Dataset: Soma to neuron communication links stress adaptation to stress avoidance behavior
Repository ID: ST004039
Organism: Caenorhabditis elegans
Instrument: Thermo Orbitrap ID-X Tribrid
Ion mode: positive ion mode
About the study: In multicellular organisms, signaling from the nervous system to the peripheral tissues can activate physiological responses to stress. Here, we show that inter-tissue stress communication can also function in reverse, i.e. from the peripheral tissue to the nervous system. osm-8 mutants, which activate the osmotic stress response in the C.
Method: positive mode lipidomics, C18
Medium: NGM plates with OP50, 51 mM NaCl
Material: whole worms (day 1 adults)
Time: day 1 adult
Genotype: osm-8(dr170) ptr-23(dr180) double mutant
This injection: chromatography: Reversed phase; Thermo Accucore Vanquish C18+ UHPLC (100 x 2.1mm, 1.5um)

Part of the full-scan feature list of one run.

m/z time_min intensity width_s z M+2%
925.804 20.17 3.9e5 11 - -
1000.831 20.17 3.0e5 12 - -
1081.924 20.17 2.8e5 6 - -
948.856 20.17 2.6e5 17 - -
782.710 20.17 1.9e5 14 - -
788.785 20.19 1.4e6 6 - -
930.810 20.19 5.1e5 9 1 -
859.678 20.19 3.6e5 6 1 -
894.810 20.19 2.6e5 17 - -
923.709 20.19 2.4e5 8 - -
400.269 20.19 1.8e5 201 - -
795.647 20.22 1.6e6 6 1 -
732.723 20.22 1.1e6 6 1 -
1012.830 20.22 6.8e5 8 1 -
832.720 20.22 5.8e5 5 - -
905.799 20.22 3.8e5 21 - -
1099.933 20.22 1.8e5 20 - -
371.315 20.22 1.6e5 66 - -
996.834 20.24 8.7e5 8 - -
1020.834 20.24 3.2e5 8 - -
390.285 20.24 2.8e5 101 - -
912.765 20.24 2.1e5 17 - -
393.291 20.24 2.0e5 70 - -
935.709 20.24 2.0e5 8 1 -
740.676 20.27 1.1e6 6 1 -
972.801 20.27 9.4e5 11 1 -
279.159 20.27 6.8e5 332 - -
887.788 20.27 5.8e5 14 - -
794.724 20.27 5.2e5 6 - -
1083.940 20.27 3.7e5 6 - -
821.663 20.27 3.1e5 12 1 -
982.818 20.27 2.9e5 8 1 -
430.316 20.27 2.4e5 64 - -
970.786 20.29 7.8e5 14 - -
744.686 20.29 7.7e5 8 1 -
776.749 20.29 6.5e5 8 - -
722.685 20.29 5.7e5 6 - -
736.718 20.29 5.5e5 12 - -
777.752 20.29 5.2e5 6 - -
685.610 20.29 5.1e5 8 1 -
734.702 20.29 4.5e5 8 - -
464.373 20.29 4.5e5 107 - -
388.269 20.29 3.8e5 228 - -
928.795 20.29 3.3e5 8 - -
374.254 20.29 2.9e5 201 - -
689.644 20.29 2.7e5 6 - -
947.845 20.29 2.6e5 15 - -
464.322 20.29 2.3e5 44 - -
814.764 20.29 2.0e5 6 - -
448.327 20.29 1.8e5 43 - -
532.348 20.29 1.6e5 35 - -
950.817 20.32 1.1e6 9 1 -
809.662 20.32 8.5e5 8 1 -
913.804 20.32 6.8e5 9 - -
783.647 20.32 6.3e5 8 1 -
910.775 20.32 5.9e5 14 - -
460.363 20.32 4.5e5 75 - -
462.306 20.32 4.1e5 241 1 -
885.693 20.32 3.9e5 9 1 -
926.780 20.32 2.9e5 8 - -
490.337 20.32 2.9e5 53 - -
344.243 20.32 1.9e5 207 - -
901.804 20.35 9.7e5 12 - -
835.678 20.35 3.4e5 8 - -
976.832 20.37 1.2e6 6 1 -
754.692 20.37 1.1e6 5 - -
984.801 20.37 7.7e5 5 1 -
911.709 20.37 4.7e5 6 - -
847.678 20.37 2.9e5 11 1 -
506.332 20.37 2.9e5 195 - -
1026.848 20.37 2.0e5 8 - -
958.842 20.37 1.7e5 50 - -
699.625 20.40 1.0e6 5 - -
837.773 20.40 6.9e5 9 1 -
1469.342 20.40 6.1e5 8 - -
1010.850 20.40 4.9e5 6 - -
446.311 20.40 3.8e5 114 - -
934.842 20.40 3.4e5 11 1 -
1443.326 20.40 3.1e5 6 - -
1097.956 20.42 7.1e5 6 1 -
1083.940 20.42 6.5e5 6 1 -
718.707 20.42 6.0e5 6 1 -
797.663 20.42 4.9e5 12 1 -
873.694 20.42 4.3e5 8 - -
984.834 20.42 3.6e5 12 1 -
962.872 20.42 1.7e5 14 - -
804.779 20.45 1.9e6 6 - -
720.721 20.45 1.4e6 8 1 -
926.816 20.45 1.4e6 18 1 -
668.655 20.45 1.3e6 6 1 -
675.664 20.45 1.3e6 6 1 14
738.733 20.45 1.0e6 6 - -
990.848 20.45 9.7e5 11 1 -
1004.863 20.45 9.0e5 5 1 -
961.802 20.45 7.6e5 9 - -
733.721 20.45 5.5e5 11 - -
1002.848 20.45 3.4e5 8 - -
862.698 20.45 1.9e5 11 - -
372.274 20.45 1.7e5 40 - -
386.290 20.45 1.6e5 31 - -
1016.864 20.47 2.9e5 11 1 -
434.311 20.47 2.4e5 49 - -
504.353 20.47 2.3e5 87 - -
420.295 20.47 2.2e5 63 - -
861.693 20.47 2.1e5 9 - -
998.850 20.50 1.7e6 6 1 -
974.816 20.50 7.3e5 8 1 -
746.702 20.50 7.1e5 8 1 -
1085.954 20.50 6.9e5 6 1 -
1099.971 20.50 6.2e5 6 1 -
887.709 20.50 6.1e5 9 1 -
666.640 20.50 4.3e5 6 - -
987.819 20.50 3.6e5 5 - -
785.663 20.50 3.4e5 5 - -
825.773 20.50 2.9e5 11 - -
416.301 20.50 2.7e5 82 - -
460.327 20.50 2.4e5 99 - -
483.408 20.50 2.2e5 23 - -
520.348 20.50 2.1e5 102 - -
811.752 20.50 1.9e5 12 - -
508.348 20.50 1.8e5 58 - -
863.752 20.50 1.8e5 8 - -
465.377 20.50 1.6e5 72 - -
912.797 20.52 1.2e6 20 - -
732.722 20.52 7.0e5 8 - -
792.808 20.52 5.9e5 5 - -
402.285 20.52 2.7e5 206 - -
964.833 20.55 1.6e6 8 1 -
823.679 20.55 1.1e6 6 1 -
752.749 20.55 6.9e5 6 1 -
766.765 20.55 3.8e5 8 - -
665.645 20.55 3.6e5 6 - -
802.802 20.55 2.9e5 8 - -
394.280 20.55 2.2e5 47 - -
688.520 20.55 2.2e5 383 - -
764.783 20.55 2.1e5 9 - -
474.342 20.55 2.0e5 61 - -
356.243 20.55 2.0e5 20 - -
849.694 20.58 4.5e5 9 1 -
518.332 20.58 1.7e5 69 - -
876.712 20.58 1.6e5 12 - -
1022.895 20.60 1.3e6 5 1 -
838.785 20.60 1.2e6 6 1 -
480.396 20.60 2.4e5 82 - -
836.760 20.63 1.9e6 8 - -
811.679 20.63 5.1e5 8 1 -
913.724 20.63 2.9e5 8 1 -
527.435 20.63 2.3e5 75 - -
263.269 20.63 1.8e5 81 - -
734.702 20.65 1.3e6 6 1 -
749.715 20.65 1.1e6 9 1 -
863.708 20.65 4.2e5 6 - -
476.322 20.65 2.9e5 26 - -
875.710 20.65 2.5e5 9 - -
1006.878 20.68 1.6e6 8 1 -
852.801 20.68 1.6e6 8 1 23
1004.864 20.68 7.1e5 6 - -
1018.879 20.68 7.0e5 8 1 -
548.379 20.68 1.8e5 67 - -
960.801 20.70 1.9e6 9 1 -
825.694 20.70 5.0e5 12 1 -
976.832 20.70 3.3e5 15 1 -
889.725 20.70 2.7e5 11 - -
748.717 20.73 1.4e6 6 - -
680.654 20.73 1.1e6 5 - -
837.693 20.73 6.8e5 12 1 -
720.723 20.75 1.7e6 6 1 -
790.801 20.75 1.6e6 8 1 -
804.816 20.75 1.4e6 8 1 13
696.687 20.75 5.9e5 5 - -
994.879 20.78 1.9e6 8 1 -
394.353 20.78 1.8e5 52 - -
851.709 20.80 6.3e5 9 1 -
847.810 20.80 4.7e5 6 - -
383.331 20.80 2.6e5 17 - -
534.364 20.80 1.9e5 17 - -
446.275 20.80 1.9e5 24 - -
444.296 20.80 1.8e5 21 - -
851.790 20.85 1.7e6 5 - -
964.832 20.88 1.3e6 8 1 -
962.816 20.88 1.0e6 8 1 -
867.820 20.88 8.5e5 8 1 -
839.710 20.88 7.4e5 6 1 -
1020.895 20.88 6.2e5 8 1 -
549.488 20.88 3.2e5 9 - -
452.394 20.88 3.1e5 78 - -
683.674 20.88 2.6e5 6 - -
492.317 20.88 1.7e5 9 - -
694.671 20.91 8.3e5 8 1 -
736.718 20.93 1.8e6 8 1 -
881.836 20.93 1.0e6 9 1 -
820.811 20.93 9.3e5 8 - -
853.725 20.93 7.2e5 5 - -
953.835 20.96 9.1e5 11 - -
1008.893 20.96 7.2e5 17 1 -
502.316 20.96 3.1e5 11 - -
448.327 20.96 2.0e5 9 - -
778.765 20.98 8.9e5 9 - -
792.780 20.98 8.1e5 6 - -
865.725 20.98 6.4e5 6 1 -
